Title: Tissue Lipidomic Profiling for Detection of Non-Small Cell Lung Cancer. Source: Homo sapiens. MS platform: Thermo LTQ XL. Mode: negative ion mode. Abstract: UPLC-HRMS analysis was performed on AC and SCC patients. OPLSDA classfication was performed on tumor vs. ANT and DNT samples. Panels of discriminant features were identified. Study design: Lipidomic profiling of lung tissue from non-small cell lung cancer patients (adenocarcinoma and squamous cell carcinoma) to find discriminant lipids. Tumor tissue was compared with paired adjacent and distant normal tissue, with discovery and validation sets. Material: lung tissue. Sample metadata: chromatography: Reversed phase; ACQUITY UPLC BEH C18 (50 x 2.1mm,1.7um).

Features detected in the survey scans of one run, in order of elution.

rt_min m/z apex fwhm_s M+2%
0.53 350.9457 4.0e5 7 -
0.53 330.9981 3.8e5 9 -
0.53 256.9028 3.7e5 9 -
0.53 206.0010 3.6e5 9 -
0.53 112.9802 3.4e5 18 -
0.53 376.9487 3.4e5 9 -
0.53 215.0532 3.3e5 9 -
0.53 207.9682 3.3e5 13 -
0.53 324.8906 3.2e5 11 -
0.53 172.9905 3.1e5 11 -
0.53 211.9704 3.0e5 11 -
0.53 232.0589 2.9e5 9 -
0.53 400.9099 2.8e5 11 -
0.53 214.9700 2.7e5 7 -
0.53 380.8522 2.5e5 9 -
0.53 216.0308 2.5e5 13 -
0.53 245.0124 2.4e5 11 -
0.53 221.9991 2.4e5 13 -
0.53 276.0855 2.4e5 7 -
0.53 179.0118 2.3e5 7 -
0.53 324.9349 2.2e5 7 -
0.53 134.0461 2.2e5 15 -
0.53 315.8933 2.1e5 7 -
0.53 293.0425 1.8e5 13 -
0.53 202.1078 1.8e5 7 -
0.53 237.9733 1.7e5 13 -
0.53 550.1713 1.7e5 16 -
0.53 468.8978 1.6e5 5 -
0.55 481.2250 5.4e5 9 -
0.55 196.9463 5.3e5 11 -
0.55 183.0039 5.1e5 10 -
0.55 209.0661 4.8e5 16 -
0.55 214.0328 4.5e5 14 -
0.55 366.9197 4.1e5 9 -
0.55 390.8807 3.7e5 9 -
0.55 132.0113 3.7e5 14 -
0.55 270.8798 3.4e5 7 -
0.55 327.9701 3.2e5 11 -
0.55 116.0704 3.0e5 10 -
0.55 309.9481 3.0e5 11 -
0.55 319.9769 3.0e5 11 -
0.55 231.0626 2.9e5 13 -
0.55 348.8960 2.9e5 9 -
0.55 239.0157 2.8e5 19 -
0.55 260.8509 2.7e5 7 -
0.55 304.0026 2.6e5 11 -
0.55 458.8686 2.6e5 9 -
0.55 197.0197 2.6e5 10 -
0.55 130.0498 2.5e5 16 -
0.55 416.8839 2.4e5 9 -
0.55 396.8264 2.4e5 7 -
0.55 392.9228 2.3e5 7 -
0.55 343.9442 2.3e5 10 -
0.55 382.8940 2.3e5 7 -
0.55 226.0645 2.1e5 17 -
0.55 253.0929 1.9e5 10 -
0.55 199.0331 1.9e5 9 -
0.55 154.0114 1.8e5 16 -
0.55 444.9366 1.7e5 5 -
0.55 198.0489 1.4e5 10 -
0.57 244.0261 4.1e5 10 -
0.57 199.9993 3.2e5 9 -
0.57 182.9878 3.1e5 10 -
0.57 103.0387 2.9e5 14 -
0.57 280.9085 2.7e5 9 -
0.57 227.1397 2.4e5 13 -
0.57 218.0566 2.3e5 11 -
0.57 296.0157 2.2e5 10 -
0.57 313.1200 2.2e5 10 -
0.57 503.1627 2.1e5 15 -
0.57 184.0010 2.0e5 12 -
0.57 194.1028 1.8e5 14 -
0.57 421.1479 1.5e5 10 -
0.57 280.0619 1.5e5 7 -
0.57 131.0701 1.4e5 8 -
0.60 152.0343 4.3e5 12 -
0.60 498.9307 3.5e5 9 -
0.60 137.0344 3.3e5 28 -
0.60 166.0500 2.6e5 9 -
0.60 519.0825 2.4e5 7 -
0.60 692.1247 2.3e5 10 -
0.60 242.1759 2.0e5 12 -
0.60 193.0509 1.5e5 31 -
0.60 163.1119 1.4e5 9 -
0.64 395.2441 5.1e5 9 -
0.64 475.0553 4.6e5 9 -
0.64 207.1020 3.4e5 9 -
0.64 543.0429 2.7e5 7 -
0.64 679.0925 2.4e5 6 -
0.64 393.2289 2.3e5 8 -
0.64 243.9679 2.1e5 13 -
0.64 222.0493 1.8e5 15 -
0.64 509.2371 1.8e5 6 -
0.64 446.9724 1.8e5 8 -
0.64 680.0952 1.7e5 7 -
0.64 155.0645 1.5e5 20 -
0.67 241.0917 5.2e5 13 -
0.67 199.0922 5.0e5 8 -
0.67 193.0863 3.5e5 9 -
0.67 239.1286 2.9e5 8 -
0.67 276.0773 2.7e5 16 -
0.67 266.0759 2.7e5 14 -
0.67 244.1373 2.2e5 8 -
0.67 511.2146 2.1e5 8 -
0.67 115.0194 1.9e5 18 -
0.67 210.0769 1.9e5 8 -
0.67 239.0672 1.9e5 7 -
0.67 262.0747 1.8e5 10 -
0.67 195.1383 1.3e5 5 -
0.67 466.0495 1.1e5 7 -
0.69 222.1132 4.5e5 8 -
0.69 194.0816 3.4e5 8 -
0.69 259.0223 3.1e5 23 -
0.69 293.1759 2.8e5 10 -
0.69 596.2629 2.7e5 10 -
0.69 297.1529 1.9e5 7 -
0.69 239.1147 1.8e5 18 -
0.69 572.3019 1.7e5 7 -
0.69 145.0971 1.5e5 14 -
0.69 414.9663 1.3e5 5 -
0.69 191.0566 1.0e5 14 -
0.69 166.5163 8.4e4 7 -
0.71 612.9578 3.9e5 9 -
0.71 228.0639 3.3e5 22 -
0.71 482.2702 1.7e5 8 -
0.71 258.1531 1.6e5 7 -
0.71 225.1856 1.6e5 8 -
0.71 208.0973 1.5e5 5 -
0.71 269.2123 1.2e5 9 -
0.71 518.2465 1.1e5 10 -
0.71 156.0767 9.9e4 12 -
0.71 243.1964 9.0e4 7 -
0.71 176.0434 8.3e4 9 -
0.71 367.1057 8.2e4 8 -
0.71 216.1349 6.3e4 13 -
0.73 168.0421 3.7e5 22 -
0.73 140.0106 2.9e5 27 -
0.73 183.0751 1.2e5 11 -
0.73 484.3284 1.1e5 7 -
0.73 643.2903 1.0e5 10 -
0.73 311.2231 1.0e5 14 -
0.73 458.3130 9.8e4 7 -
0.73 202.0615 9.5e4 19 -
0.73 151.0502 8.1e4 54 -
0.73 118.0285 5.8e4 50 -
0.75 555.2732 4.4e5 8 -
0.75 309.1742 4.0e5 10 -
0.75 295.2278 3.5e5 8 -
0.75 290.0372 2.8e5 27 -
0.75 544.2680 2.3e5 16 -
0.75 505.2573 1.5e5 10 -
0.75 278.0769 1.1e5 8 -
0.75 687.2772 1.1e5 7 -
0.75 569.2721 1.1e5 16 -
0.75 239.1651 1.0e5 5 -
0.75 416.3020 8.9e4 7 -
0.75 650.0652 8.6e4 6 -
0.75 215.1646 8.5e4 6 -
0.75 247.1701 7.2e4 8 -
0.75 241.0729 5.9e4 11 -
0.75 195.0305 5.8e4 10 -
0.78 531.2730 5.2e5 10 -
0.78 134.0347 4.1e5 28 -
0.78 520.2684 3.0e5 9 -
0.78 353.2006 2.5e5 10 -
0.78 194.0465 1.9e5 241 -
0.78 498.2632 1.8e5 8 -
0.78 227.2012 1.6e5 10 -
0.78 481.2573 1.5e5 10 -
0.78 562.3155 1.2e5 10 -
0.78 298.9573 1.0e5 15 -
0.78 343.2281 9.7e4 8 -
0.78 272.1690 7.6e4 9 -
0.78 191.0353 6.0e4 13 -
0.78 197.0824 5.7e4 41 -
0.81 512.2995 4.5e5 10 -
0.81 271.2280 3.3e5 9 -
0.81 369.1210 1.9e5 19 -
0.81 397.2266 1.4e5 10 -
0.81 506.3337 1.3e5 13 -
0.81 241.1807 1.0e5 11 -
0.81 238.0730 5.5e4 21 -
0.84 297.2436 2.8e5 10 -
0.84 621.3025 2.2e5 16 -
0.84 267.1967 1.7e5 8 -
0.84 694.9448 1.5e5 6 -
0.84 123.9008 1.4e5 73 -
0.84 253.2171 1.4e5 12 -
0.84 321.2436 1.3e5 12 -
0.84 468.3327 1.3e5 8 -
0.84 546.2848 1.2e5 12 -
0.84 612.3312 9.0e4 8 -
0.84 358.0589 5.7e4 9 -
0.88 538.3152 5.5e5 12 -
0.88 119.0237 5.0e5 31 -
0.88 626.9574 2.8e5 8 -
0.88 580.9518 2.8e5 10 -
0.88 568.2668 2.4e5 12 -
0.88 279.2329 2.3e5 12 -
0.88 486.3439 2.0e5 14 -
